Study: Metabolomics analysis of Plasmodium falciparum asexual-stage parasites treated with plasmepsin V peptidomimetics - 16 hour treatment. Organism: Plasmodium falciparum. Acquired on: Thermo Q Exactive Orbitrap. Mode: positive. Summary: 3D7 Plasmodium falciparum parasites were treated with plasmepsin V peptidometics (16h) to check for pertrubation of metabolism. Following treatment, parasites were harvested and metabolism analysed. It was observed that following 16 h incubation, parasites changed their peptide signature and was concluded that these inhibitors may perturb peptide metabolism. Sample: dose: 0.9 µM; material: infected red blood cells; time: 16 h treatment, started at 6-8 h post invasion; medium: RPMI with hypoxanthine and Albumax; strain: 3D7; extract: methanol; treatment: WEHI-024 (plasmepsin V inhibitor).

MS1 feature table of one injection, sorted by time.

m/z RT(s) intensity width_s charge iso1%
619.185 578 3.8e4 15 - -
676.207 579 2.9e5 78 - -
937.774 579 1.1e5 71 - -
592.800 579 5.5e4 16 - -
360.255 579 5.5e4 11 - -
156.077 580 5.0e4 9 - -
638.156 580 4.9e4 26 - -
203.102 580 4.6e4 6 - -
210.050 581 1.0e5 13 - -
464.334 581 8.5e4 8 - -
190.107 581 5.4e4 16 - -
160.097 581 3.9e4 17 - -
537.873 582 7.9e4 7 - -
227.199 582 6.2e4 17 - -
717.828 582 4.6e4 10 - -
497.337 582 4.6e4 15 - -
835.875 582 4.5e4 10 - -
495.882 582 4.4e4 8 - -
196.105 582 4.3e4 9 - -
257.151 582 3.8e4 13 - -
113.107 582 3.7e4 18 - -
104.070 583 9.0e4 27 - -
250.042 584 1.1e5 11 - -
599.401 584 8.2e4 9 1 29
657.167 584 5.6e4 6 - -
817.705 584 5.4e4 10 - -
348.773 584 5.1e4 8 - -
340.216 584 9.9e4 67 - -
251.164 584 7.5e4 24 - -
99.091 584 6.4e4 5 - -
152.032 584 4.8e4 10 - -
316.014 585 5.2e4 16 - -
456.351 586 8.1e4 23 - -
413.790 586 7.9e4 10 - -
88.076 586 6.9e4 10 - -
200.121 586 5.9e4 9 - -
331.755 588 1.6e5 10 - -
168.077 588 7.8e4 10 - -
200.085 588 4.1e4 11 - -
674.836 589 1.2e5 7 - -
209.165 589 1.2e5 13 - -
906.775 589 3.7e4 7 - -
159.014 590 9.1e4 9 - -
160.025 591 1.8e5 16 - -
643.838 591 8.6e4 22 - -
236.150 591 4.6e4 7 - -
404.184 591 4.4e4 16 - -
162.022 592 1.4e5 18 - -
413.860 592 1.3e5 11 - -
245.115 592 8.6e4 11 - -
470.922 592 7.7e4 8 - -
239.204 592 4.6e4 9 - -
753.216 592 4.6e4 8 - -
679.449 592 4.3e4 14 - -
393.311 592 3.5e4 7 - -
349.766 593 1.3e5 36 - -
175.001 593 1.2e5 13 - -
846.866 593 1.2e5 7 - -
110.035 593 9.4e4 11 - -
762.886 593 8.5e4 23 - -
197.078 593 8.0e4 13 - -
370.115 593 3.7e4 8 - -
137.005 594 2.4e5 11 - -
202.992 594 2.1e5 12 - -
277.229 594 1.9e5 19 - -
200.128 594 8.0e4 12 - -
234.133 595 2.1e5 158 - -
239.994 595 3.4e4 8 - -
239.065 596 1.6e5 14 - -
137.001 596 1.3e5 8 - -
343.306 596 1.0e5 11 - -
200.054 596 7.6e4 9 - -
679.570 596 5.1e4 8 - -
118.122 596 3.5e4 8 - -
137.031 597 3.1e5 6 - -
752.212 597 1.4e5 14 - -
268.140 599 2.6e5 7 - -
192.138 599 1.6e5 158 - -
703.496 599 9.1e4 12 - -
452.359 599 8.2e4 20 - -
137.069 599 6.1e4 7 - -
383.138 600 2.1e5 15 - -
477.331 600 8.2e4 7 - -
720.895 600 7.8e4 14 - -
625.922 601 9.9e4 12 - -
709.902 601 9.6e4 16 - -
247.166 601 9.0e4 11 - -
535.015 602 1.1e5 6 - -
462.851 602 3.9e4 8 - -
239.009 603 2.1e5 11 - -
239.197 603 1.3e5 7 - -
470.921 603 5.1e4 14 - -
130.966 603 5.0e4 7 - -
250.188 603 3.6e4 13 - -
349.264 604 3.2e5 55 - -
250.119 604 1.1e5 8 - -
808.942 604 9.1e4 10 - -
751.895 604 9.0e4 17 - -
195.122 605 1.2e5 5 - -
239.202 607 2.2e5 8 - -
161.096 607 1.4e5 9 - -
88.076 607 1.3e5 9 - -
151.096 608 9.1e4 9 - -
678.902 609 8.4e4 8 - -
451.007 610 1.0e5 18 - -
745.218 611 3.1e5 8 - -
227.677 611 1.4e5 8 - -
199.169 611 4.1e4 10 - -
618.181 612 3.0e5 73 - -
390.130 612 2.2e5 5 - -
614.180 612 2.2e5 24 - -
88.075 612 1.4e5 6 - -
194.084 612 1.4e5 14 - -
195.995 612 4.5e4 7 - -
152.032 613 3.1e5 8 - -
656.168 613 1.3e5 14 - -
85.028 613 1.3e5 7 - -
261.117 613 1.2e5 9 - -
261.143 613 1.1e5 4 - -
174.014 613 5.7e4 10 - -
247.092 614 1.8e5 12 - -
411.016 614 1.7e5 13 - -
221.092 614 1.5e5 8 - -
190.082 614 1.1e5 5 - -
114.091 614 1.1e5 10 - -
746.220 614 1.1e5 11 - -
473.016 615 1.6e5 5 - -
264.087 615 1.1e5 7 - -
128.070 615 5.0e4 7 - -
440.250 615 2.7e5 16 - -
702.979 615 1.3e5 11 - -
842.343 615 4.9e4 6 - -
204.149 616 1.3e5 7 - -
747.270 617 1.6e5 12 - -
85.028 618 2.4e5 4 - -
292.096 618 1.8e5 11 - -
216.058 618 1.4e5 11 - -
100.112 618 1.4e5 13 - -
235.080 619 2.2e5 25 - -
186.124 619 8.4e4 9 - -
294.155 619 5.2e4 6 - -
436.146 620 9.9e4 8 - -
391.283 621 2.3e5 168 - -
298.154 621 8.6e4 11 - -
88.076 622 2.3e5 7 - -
204.086 622 2.2e5 9 - -
85.028 622 1.9e5 7 - -
177.127 623 2.4e5 11 - -
279.098 624 2.1e5 17 - -
302.114 625 3.0e5 6 - -
451.035 625 1.3e5 12 - -
452.191 626 2.6e5 13 - -
186.113 627 2.7e5 13 - -
113.107 627 2.0e5 9 - -
607.244 627 1.3e5 15 - -
761.263 628 2.8e5 7 - -
299.138 628 1.7e5 21 - -
261.117 629 3.0e5 11 - -
510.177 629 2.7e5 14 - -
717.301 629 2.7e5 7 - -
285.065 630 3.0e5 13 - -
702.495 630 2.9e5 10 - -
748.775 630 1.6e5 9 2 103
131.118 630 1.4e5 13 - -
119.300 630 1.2e5 13 - -
221.095 630 1.1e5 10 - -
249.185 631 3.0e5 224 - -
261.143 632 2.9e5 10 - -
523.167 633 1.4e5 16 - -
455.101 633 1.3e5 10 - -
243.105 633 1.2e5 13 - -
92.045 633 9.3e4 6 - -
264.086 634 9.8e4 9 - -
305.052 637 9.1e4 5 - -
684.480 639 1.7e5 7 - -
411.016 639 1.7e5 8 - -
349.766 639 1.3e5 7 - -
702.979 639 1.2e5 7 - -
118.076 639 1.1e5 7 - -
614.180 640 1.8e5 39 - -
451.035 640 1.3e5 9 - -
473.016 640 1.2e5 5 - -
494.998 640 9.4e4 7 - -
362.240 640 9.4e4 4 - -
451.007 640 6.8e4 9 - -
116.070 640 4.3e4 6 - -
118.072 642 2.1e5 6 - -
137.046 642 1.9e5 12 - -
130.050 642 7.3e4 9 - -
190.107 642 6.9e4 11 - -
120.090 643 1.3e5 12 - -
118.098 643 1.1e5 12 - -
813.681 644 1.0e5 10 - -
140.068 644 7.5e4 9 - -
599.400 645 7.7e4 9 - -
118.054 645 6.4e4 13 - -
393.311 645 4.5e4 8 - -
216.058 646 1.9e5 14 - -
119.083 646 1.0e5 12 - -
677.210 646 9.9e4 43 - -
236.073 646 9.3e4 21 - -
148.060 646 7.7e4 8 - -
326.281 646 5.6e4 11 - -
199.217 646 5.6e4 8 - -
866.355 646 3.3e4 18 - -
352.253 647 1.2e5 14 - -
656.167 647 9.8e4 12 - -
617.960 647 8.4e4 10 - -
263.196 647 8.0e4 6 - -
751.374 647 6.3e4 13 - -
285.179 647 6.1e4 7 - -
297.144 647 5.9e4 12 - -
236.180 647 5.1e4 17 - -
212.176 647 4.6e4 8 - -
366.012 647 4.6e4 13 - -
139.050 647 4.6e4 13 - -
815.697 648 1.4e5 63 - -
343.189 648 1.4e5 12 - -
387.994 648 1.1e5 13 - -
176.066 648 9.0e4 13 - -
656.402 648 8.9e4 13 - -
667.393 648 8.8e4 6 - -
470.401 648 6.4e4 9 - -
763.939 648 5.1e4 7 - -
747.271 649 2.3e5 13 1 54
118.102 649 1.6e5 6 - -
282.030 649 1.2e5 12 - -
227.114 649 1.1e5 7 - -
132.112 649 1.1e5 11 - -
493.958 649 9.0e4 11 - -
824.366 649 7.9e4 5 - -
212.129 649 7.9e4 15 - -
437.416 649 7.5e4 8 - -
449.994 649 7.2e4 4 - -
133.099 649 7.1e4 10 - -
690.949 649 7.0e4 8 - -
785.921 649 6.5e4 8 - -
847.923 649 5.9e4 7 - -
187.058 649 5.1e4 8 - -
177.091 649 5.1e4 12 - -
118.105 649 4.3e4 8 - -
676.207 650 2.2e5 50 - -
384.187 650 1.3e5 12 - -
132.085 650 1.2e5 7 - -
212.061 650 1.0e5 20 - -
340.190 650 8.5e4 14 - -
260.124 650 6.5e4 9 - -
134.106 650 6.3e4 8 - -
344.030 650 5.8e4 5 - -
427.986 650 5.7e4 12 - -
732.939 650 5.2e4 7 - -
583.411 650 5.1e4 10 - -
793.364 650 4.7e4 14 - -
227.138 650 4.5e4 12 - -
132.141 650 4.3e4 8 - -
453.237 650 4.1e4 9 - -
698.393 651 1.1e5 14 - -
132.090 651 9.2e4 8 - -
595.977 651 8.8e4 12 - -
130.159 651 8.5e4 32 - -
615.182 651 8.1e4 34 - -
701.939 651 6.9e4 12 - -
782.373 651 6.7e4 12 - -
614.411 651 6.6e4 10 - -
132.115 651 6.5e4 9 - -
709.384 651 6.4e4 6 - -
572.420 651 5.6e4 14 - -
869.902 651 5.3e4 7 - -
877.346 651 5.1e4 13 - -
277.104 651 5.1e4 15 - -
212.079 652 1.4e5 9 - -
184.072 652 1.0e5 17 - -
245.186 652 1.0e5 58 - -
684.780 652 6.4e4 10 - -
132.092 652 6.2e4 7 - -
842.341 652 5.9e4 13 - -
594.403 652 4.5e4 8 - -
299.712 652 3.7e4 10 - -
106.086 652 3.4e4 8 - -
358.269 652 3.4e4 10 - -
740.383 653 7.0e4 12 - -
417.419 653 6.0e4 13 - -
322.022 653 5.8e4 13 - -
307.095 654 4.7e4 12 - -
145.097 654 4.1e4 38 - -
214.082 655 1.5e5 14 - -
251.164 655 7.0e4 5 - -
453.409 655 6.3e4 9 - -
835.356 655 6.2e4 10 - -
684.680 655 5.1e4 11 - -
212.016 655 4.7e4 10 - -
622.438 655 4.4e4 8 - -
302.899 655 4.2e4 9 - -
192.138 656 1.6e5 81 - -
462.349 656 7.4e4 12 - -
222.112 656 6.9e4 11 - -
159.149 656 6.5e4 12 - -
625.402 656 5.1e4 11 - -
412.795 656 4.9e4 13 - -
1114.754 656 4.3e4 14 - -
340.225 657 9.0e4 164 - -
926.783 657 6.9e4 15 - -
215.094 657 6.6e4 5 - -
392.287 657 6.0e4 6 - -
906.772 657 5.1e4 13 - -
212.178 657 4.0e4 8 - -
173.042 658 1.4e5 14 - -
705.837 658 1.2e5 20 - -
289.158 658 5.6e4 13 - -
937.774 658 4.0e4 12 - -
413.858 659 1.1e5 13 - -
957.782 659 5.0e4 13 - -
393.311 659 4.8e4 7 - -
452.359 659 4.8e4 11 - -
814.684 659 4.4e4 15 - -
843.300 659 4.0e4 8 - -
1010.764 660 5.9e4 10 - -
466.843 660 4.0e4 21 - -
530.828 660 3.7e4 18 - -
1136.738 660 3.6e4 9 - -
528.856 660 3.6e4 5 - -
831.809 661 7.8e4 9 2 60
601.846 661 7.2e4 24 - -
853.792 661 6.9e4 9 - -
822.792 661 6.7e4 26 - -
184.064 661 4.8e4 13 - -
247.092 661 4.3e4 13 - -
350.267 661 4.2e4 7 - -
619.184 661 4.2e4 23 - -
548.865 662 1.9e5 66 - -
674.836 662 1.2e5 18 - -
146.980 662 1.1e5 42 - -
968.773 662 1.1e5 10 - -
1052.756 662 7.3e4 13 - -
676.809 662 6.0e4 9 - -
1030.774 662 5.2e4 15 - -
946.792 662 5.2e4 14 - -
800.811 663 1.8e5 55 1 17
694.847 663 1.2e5 60 - -
621.855 663 1.1e5 23 2 66
758.818 663 1.0e5 22 - -
842.801 663 1.0e5 17 - -
789.818 663 9.0e4 14 - -
915.790 663 8.9e4 6 - -
590.855 663 7.4e4 11 - -
508.846 663 7.3e4 37 - -
769.809 663 6.6e4 14 - -
495.883 663 4.9e4 12 - -
1011.266 663 4.0e4 8 - -
717.826 663 3.8e4 14 - -
235.091 663 3.3e4 13 - -
632.847 664 2.0e5 66 - -
579.864 664 1.3e5 18 - -
658.774 664 9.2e4 13 - -
643.838 664 9.1e4 15 - -
811.800 664 5.2e4 14 - -
787.666 664 4.7e4 11 - -
612.836 664 3.8e4 9 - -
453.891 664 3.4e4 11 - -
446.845 664 2.3e5 72 - -
747.829 664 9.1e4 15 - -
592.801 664 5.8e4 13 - -
157.097 664 4.4e4 9 - -
664.348 664 4.0e4 3 - -
252.928 665 1.5e5 62 - -
537.874 665 7.9e4 12 - -
212.936 665 6.7e4 23 - -
342.265 665 5.4e4 5 - -
475.873 665 4.3e4 15 - -
167.053 665 4.2e4 12 - -
209.155 665 3.4e4 10 - -
172.040 666 2.9e5 13 - -
247.166 666 9.5e4 30 - -
174.112 666 8.0e4 17 - -
300.204 666 7.3e4 15 - -
239.127 666 5.7e4 16 - -
199.169 666 5.2e4 13 - -
212.012 666 4.6e4 8 - -
173.128 666 4.0e4 11 - -
299.712 666 3.5e4 4 - -
277.731 666 3.4e4 6 - -
312.217 666 3.3e4 17 - -
152.062 666 3.3e4 11 - -
194.084 667 1.1e5 100 - -
685.827 667 8.0e4 5 - -
816.701 667 6.7e4 9 - -
327.008 667 5.4e4 12 - -
682.518 667 4.8e4 6 - -
221.092 667 4.4e4 10 - -
760.356 667 4.2e4 9 - -
786.162 667 3.5e4 9 - -
570.847 668 1.2e5 57 - -
212.078 668 1.1e5 31 - -
88.076 668 5.5e4 20 - -
146.081 668 4.2e4 6 - -
467.951 668 4.1e4 8 - -
215.094 669 6.8e4 6 - -
765.225 669 6.6e4 6 - -
135.027 669 5.8e4 15 - -
299.986 669 5.7e4 11 - -
